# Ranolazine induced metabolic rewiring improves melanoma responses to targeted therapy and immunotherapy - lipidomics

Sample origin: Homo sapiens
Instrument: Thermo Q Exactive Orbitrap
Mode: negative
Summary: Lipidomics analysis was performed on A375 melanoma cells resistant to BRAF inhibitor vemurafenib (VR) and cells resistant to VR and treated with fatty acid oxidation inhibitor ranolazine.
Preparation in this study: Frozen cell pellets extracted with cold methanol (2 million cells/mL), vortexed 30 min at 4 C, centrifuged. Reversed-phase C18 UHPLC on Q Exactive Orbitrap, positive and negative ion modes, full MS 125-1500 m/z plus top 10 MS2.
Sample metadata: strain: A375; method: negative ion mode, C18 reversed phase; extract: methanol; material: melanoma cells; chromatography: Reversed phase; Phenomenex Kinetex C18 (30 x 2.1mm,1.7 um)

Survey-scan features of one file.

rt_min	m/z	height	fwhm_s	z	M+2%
4.30	469.245	2.5e4	3	-	-
4.31	136.891	4.8e4	9	-	-
4.31	487.292	3.6e4	29	-	-
4.31	365.267	3.1e4	32	-	-
4.32	796.553	5.0e4	6	-	-
4.32	789.552	4.3e4	4	-	-
4.32	201.802	3.8e4	27	-	-
4.32	421.246	3.2e4	25	-	-
4.32	191.858	2.7e4	6	-	-
4.32	199.805	1.6e5	29	-	-
4.32	257.820	3.0e4	4	-	-
4.33	490.131	5.3e4	15	-	-
4.33	443.266	4.3e4	59	-	-
4.33	241.072	3.3e4	27	-	-
4.33	200.859	2.8e4	2	-	-
4.34	1403.999	7.4e4	2	1	-
4.34	1430.013	7.2e4	2	1	-
4.34	804.614	5.9e4	4	-	-
4.34	375.294	3.9e4	42	-	-
4.34	807.591	3.5e4	2	-	-
4.34	411.239	3.3e4	23	-	-
4.34	508.240	3.2e4	29	-	-
4.34	239.202	2.5e4	6	-	-
4.34	750.546	1.5e5	4	1	-
4.34	846.624	1.5e5	4	1	-
4.34	792.581	1.3e5	5	1	-
4.34	816.578	1.3e5	4	1	-
4.34	774.545	1.1e5	3	1	-
4.34	766.543	1.0e5	4	1	-
4.34	790.565	1.0e5	5	1	-
4.34	794.547	1.0e5	4	1	-
4.34	776.559	9.7e4	3	1	-
4.34	761.585	8.6e4	4	1	-
4.34	716.525	8.3e4	4	-	-
4.34	788.549	8.2e4	6	-	-
4.34	804.578	7.9e4	5	1	-
4.34	722.515	7.5e4	4	1	-
4.34	871.693	7.1e4	2	-	-
4.34	700.530	6.6e4	4	-	-
4.34	849.599	5.9e4	4	1	-
4.34	655.553	5.3e4	2	-	-
4.34	159.978	5.1e4	9	-	-
4.34	832.609	5.0e4	4	-	-
4.34	778.569	4.6e4	2	-	-
4.34	830.594	4.3e4	3	-	-
4.34	160.841	3.8e4	28	-	-
4.34	507.282	3.7e4	44	-	-
4.34	537.490	3.1e4	24	-	-
4.34	874.665	3.1e4	2	-	-
4.34	451.453	3.0e4	17	-	-
4.34	501.308	3.0e4	27	-	-
4.34	419.266	2.8e4	6	-	-
4.35	748.530	1.7e5	4	1	-
4.35	847.583	8.8e4	4	1	-
4.35	156.980	7.8e4	10	-	-
4.35	399.203	6.9e4	69	-	-
4.35	842.594	6.5e4	4	1	-
4.35	747.519	6.5e4	4	-	-
4.35	746.515	6.4e4	4	-	-
4.35	160.973	5.0e4	14	-	-
4.35	764.521	4.8e4	2	-	-
4.35	819.553	4.7e4	5	-	-
4.35	390.295	4.5e4	12	-	-
4.35	764.557	4.5e4	4	-	-
4.35	820.561	4.2e4	4	-	-
4.35	793.533	3.9e4	5	-	-
4.35	162.838	3.5e4	20	-	-
4.35	533.261	3.1e4	18	-	-
4.36	371.172	9.8e4	109	-	-
4.36	515.287	4.3e4	58	-	-
4.36	509.363	4.1e4	24	-	-
4.36	373.187	1.4e5	121	-	-
4.36	359.172	1.3e5	96	-	-
4.36	161.913	5.4e4	57	-	-
4.36	491.251	4.6e4	56	-	-
4.36	492.127	4.6e4	16	-	-
4.36	417.192	3.4e4	28	-	-
4.36	243.953	3.2e4	3	-	-
4.39	257.820	2.8e4	9	-	-
4.39	211.109	3.0e4	3	-	-
4.40	216.124	2.9e4	2	-	-
4.40	242.112	2.6e4	4	-	-
4.40	340.204	2.6e4	2	-	-
4.41	529.265	4.0e4	30	-	-
4.41	375.182	3.5e4	20	-	-
4.41	554.283	2.8e4	3	-	-
4.41	361.151	4.7e4	61	-	-
4.41	451.256	3.3e4	24	-	-
4.41	297.208	3.2e4	23	-	-
4.41	183.139	2.7e4	4	-	-
4.41	347.136	2.5e4	4	-	-
4.42	431.193	6.7e4	65	-	-
4.42	383.172	4.2e4	62	-	-
4.42	441.323	3.5e4	20	-	-
4.42	375.240	3.3e4	12	-	-
4.42	377.183	3.2e4	23	-	-
4.42	441.287	3.0e4	23	-	-
4.42	191.107	2.8e4	6	-	-
4.42	427.271	2.8e4	5	-	-
4.43	494.225	3.4e4	37	-	-
4.43	531.318	2.9e4	19	-	-
4.43	455.229	3.8e4	55	-	-
4.43	367.177	2.6e4	6	-	-
4.44	331.141	1.1e5	99	-	-
4.44	243.088	7.8e4	69	-	-
4.44	433.209	6.8e4	68	-	-
4.44	291.146	5.6e4	63	-	-
4.44	271.083	4.2e4	57	-	-
4.44	515.250	4.2e4	55	-	-
4.44	475.220	3.9e4	40	-	-
4.44	214.153	3.3e4	27	-	-
4.44	499.292	3.1e4	16	-	-
4.44	397.297	3.1e4	22	-	-
4.44	391.317	2.8e4	14	-	-
4.44	579.537	2.7e4	5	-	-
4.45	345.156	1.3e5	67	-	-
4.45	413.219	6.9e4	71	-	-
4.45	417.177	4.8e4	63	-	-
4.45	363.203	4.7e4	65	-	-
4.45	413.255	4.6e4	51	-	-
4.45	163.840	4.2e4	23	-	-
4.45	453.235	3.6e4	23	-	-
4.45	311.115	3.6e4	41	-	-
4.45	319.140	3.6e4	39	-	-
4.45	455.266	3.5e4	36	-	-
4.45	535.313	3.4e4	22	-	-
4.45	353.270	3.3e4	26	-	-
4.45	415.162	3.1e4	18	-	-
4.45	397.260	3.0e4	29	-	-
4.45	371.281	3.0e4	12	-	-
4.45	465.468	2.9e4	6	-	-
4.45	391.199	7.8e4	67	-	-
4.45	547.313	3.8e4	25	-	-
4.45	256.200	3.5e4	22	-	-
4.45	466.194	3.2e4	21	-	-
4.45	304.087	3.1e4	5	-	-
4.45	524.236	2.7e4	3	-	-
4.45	239.202	2.6e4	6	-	-
4.46	313.130	8.0e4	76	-	-
4.46	419.230	7.0e4	74	-	-
4.46	547.277	3.7e4	22	-	-
4.46	559.277	3.3e4	25	-	-
4.46	483.370	2.4e4	3	-	-
4.46	155.071	1.3e5	106	-	-
4.46	217.108	1.1e5	95	-	-
4.46	375.167	7.9e4	69	-	-
4.46	232.975	7.5e4	27	-	-
4.46	443.229	6.5e4	69	-	-
4.46	267.124	5.1e4	62	-	-
4.46	505.267	4.6e4	56	-	-
4.46	501.235	4.2e4	53	-	-
4.46	263.950	3.6e4	33	-	-
4.46	481.427	3.1e4	4	-	-
4.46	561.292	3.1e4	15	-	-
4.46	363.167	3.1e4	5	-	-
4.46	473.203	3.0e4	15	-	-
4.46	295.156	2.8e4	11	-	-
4.46	403.271	2.7e4	5	-	-
4.46	550.251	2.7e4	19	-	-
4.46	495.282	2.6e4	3	-	-
4.46	549.293	2.4e4	5	-	-
4.46	255.219	2.3e4	3	-	-
4.47	292.026	6.2e4	28	-	-
4.47	261.135	3.2e4	25	-	-
4.47	450.199	3.2e4	19	-	-
4.47	330.165	3.2e4	31	-	-
4.47	255.822	3.1e4	11	-	-
4.47	403.162	2.9e4	24	-	-
4.48	361.188	6.3e4	74	-	-
4.48	413.182	4.8e4	61	-	-
4.48	421.210	3.9e4	34	-	-
4.48	427.307	3.4e4	23	-	-
4.48	183.139	2.9e4	3	-	-
4.48	551.308	2.8e4	10	-	-
4.48	162.019	2.3e4	3	-	-
4.48	317.125	7.3e4	69	-	-
4.48	369.156	5.4e4	61	-	-
4.48	529.302	3.4e4	23	-	-
4.48	323.151	2.7e4	3	-	-
4.48	367.250	2.5e4	5	-	-
4.48	570.279	2.4e4	5	-	-
4.49	525.251	1.0e5	64	-	-
4.49	419.266	3.5e4	19	-	-
4.50	371.136	3.0e4	33	-	-
4.50	358.196	2.6e4	5	-	-
4.51	436.207	1.1e5	62	-	-
4.51	333.156	1.1e5	66	-	-
4.51	331.177	1.1e5	100	-	-
4.51	545.297	4.0e4	49	-	-
4.51	327.109	3.6e4	24	-	-
4.51	257.213	3.3e4	28	-	-
4.51	463.220	2.8e4	4	-	-
4.51	511.276	2.8e4	6	-	-
4.51	315.146	1.5e5	90	-	-
4.51	287.114	1.2e5	95	-	-
4.51	389.183	1.0e5	108	-	-
4.51	299.260	8.5e4	71	-	-
4.51	373.152	5.7e4	63	-	-
4.51	299.223	5.4e4	61	-	-
4.51	517.266	5.3e4	56	-	-
